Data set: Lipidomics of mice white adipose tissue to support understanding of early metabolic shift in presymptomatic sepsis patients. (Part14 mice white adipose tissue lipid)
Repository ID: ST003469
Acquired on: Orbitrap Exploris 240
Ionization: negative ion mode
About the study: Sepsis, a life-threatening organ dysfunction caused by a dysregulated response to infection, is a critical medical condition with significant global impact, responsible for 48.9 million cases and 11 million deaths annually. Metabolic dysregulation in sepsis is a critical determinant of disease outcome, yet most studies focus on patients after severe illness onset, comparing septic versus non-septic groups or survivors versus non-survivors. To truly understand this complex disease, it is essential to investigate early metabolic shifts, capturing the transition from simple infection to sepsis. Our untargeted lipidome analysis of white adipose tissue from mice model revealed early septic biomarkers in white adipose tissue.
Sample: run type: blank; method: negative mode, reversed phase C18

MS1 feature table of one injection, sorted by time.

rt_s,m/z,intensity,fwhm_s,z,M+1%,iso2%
851,246.892,2.8e4,23,-,-,-
851,571.497,2.7e4,9,-,-,-
853,754.760,2.2e4,21,-,-,-
853,1321.328,5.1e4,3,1,127,-
853,708.827,2.5e4,30,-,-,-
853,242.852,2.2e4,43,-,-,-
854,1391.298,4.3e4,3,1,92,-
854,236.929,2.9e4,47,-,-,-
854,711.837,2.6e4,4,-,-,-
854,693.790,2.4e4,5,-,-,-
855,774.809,2.6e4,8,-,-,-
855,289.939,2.3e4,33,-,-,-
855,806.625,2.4e4,5,-,-,-
855,249.965,2.2e4,36,-,-,-
857,768.399,3.1e4,6,-,-,-
857,434.893,2.7e4,54,-,-,-
857,422.230,2.3e4,31,-,-,-
857,262.892,2.6e4,33,-,-,-
857,680.232,2.4e4,44,-,-,-
857,217.850,2.4e4,75,-,-,-
857,375.877,2.2e4,9,-,-,-
858,766.401,3.9e4,6,-,-,-
858,569.846,3.9e4,54,-,-,-
858,689.266,3.4e4,61,-,-,-
858,698.292,3.1e4,63,-,-,-
858,760.368,2.9e4,5,-,-,-
858,227.796,2.5e4,24,-,-,-
858,660.825,2.4e4,19,-,-,-
859,323.910,2.5e4,32,-,-,-
859,227.967,2.4e4,55,-,-,-
859,592.837,2.9e4,26,-,-,-
859,565.834,2.8e4,7,-,-,-
859,299.961,2.4e4,6,-,-,-
859,705.820,2.2e4,20,-,-,-
860,443.865,2.6e4,30,-,-,-
860,497.846,2.3e4,30,-,-,-
861,473.851,2.8e4,11,-,-,-
862,702.810,2.7e4,34,-,-,-
862,258.916,2.3e4,17,-,-,-
862,848.811,2.2e4,15,-,-,-
863,570.845,2.9e4,15,-,-,-
863,765.625,5.6e4,9,-,-,-
863,686.773,3.2e4,54,-,-,-
864,692.789,2.7e4,24,-,-,-
864,610.190,2.3e4,3,-,-,-
865,754.657,3.4e4,5,-,-,-
865,479.869,2.6e4,9,-,-,-
865,696.861,2.2e4,5,-,-,-
865,766.627,3.1e4,7,-,-,-
867,734.308,2.6e4,8,-,-,-
867,523.850,2.5e4,13,-,-,-
868,1474.203,5.6e4,3,1,95,-
868,1486.235,3.8e4,3,-,-,-
868,728.640,3.3e4,7,-,-,-
868,364.939,3.0e4,5,-,-,-
868,1466.314,3.0e4,3,-,-,-
868,243.947,2.6e4,67,-,-,-
868,627.805,2.3e4,29,-,-,-
868,525.144,2.2e4,33,-,-,-
869,1397.346,4.1e4,5,1,75,-
869,679.368,2.9e4,54,-,-,-
869,738.597,2.8e4,9,-,-,-
869,295.955,2.5e4,15,-,-,-
871,677.545,2.9e4,32,-,-,-
871,384.861,2.4e4,21,-,-,-
871,780.825,3.1e4,71,-,-,-
871,322.872,2.9e4,9,-,-,-
871,678.235,2.8e4,7,-,-,-
871,591.837,2.3e4,13,-,-,-
871,593.122,2.3e4,10,-,-,-
872,211.831,2.4e4,27,-,-,-
873,559.818,2.2e4,9,-,-,-
874,728.812,2.4e4,17,-,-,-
874,802.814,2.3e4,5,-,-,-
875,246.892,2.5e4,57,-,-,-
875,722.279,2.9e4,36,-,-,-
875,484.833,2.3e4,5,-,-,-
877,718.791,2.8e4,9,-,-,-
877,659.824,2.8e4,7,-,-,-
877,550.798,2.3e4,5,-,-,-
877,306.938,2.7e4,74,-,-,-
877,500.141,2.6e4,32,-,-,-
877,343.909,2.2e4,10,-,-,-
878,313.054,2.6e4,12,-,-,-
878,562.823,2.6e4,15,-,-,-
878,627.256,2.2e4,4,-,-,-
879,628.873,2.9e4,48,-,-,-
879,298.156,2.9e4,86,-,-,-
879,738.661,2.6e4,7,-,-,-
879,699.807,2.2e4,22,-,-,-
879,680.232,2.2e4,9,-,-,-
880,342.824,2.6e4,75,-,-,-
880,776.813,2.3e4,6,-,-,-
881,712.646,3.7e4,7,-,-,-
881,264.934,2.3e4,15,-,-,-
883,627.806,2.6e4,9,-,-,-
883,724.801,2.3e4,9,-,-,-
883,219.863,3.8e4,10,-,-,-
883,381.858,2.8e4,36,-,-,-
883,203.844,2.4e4,28,-,-,-
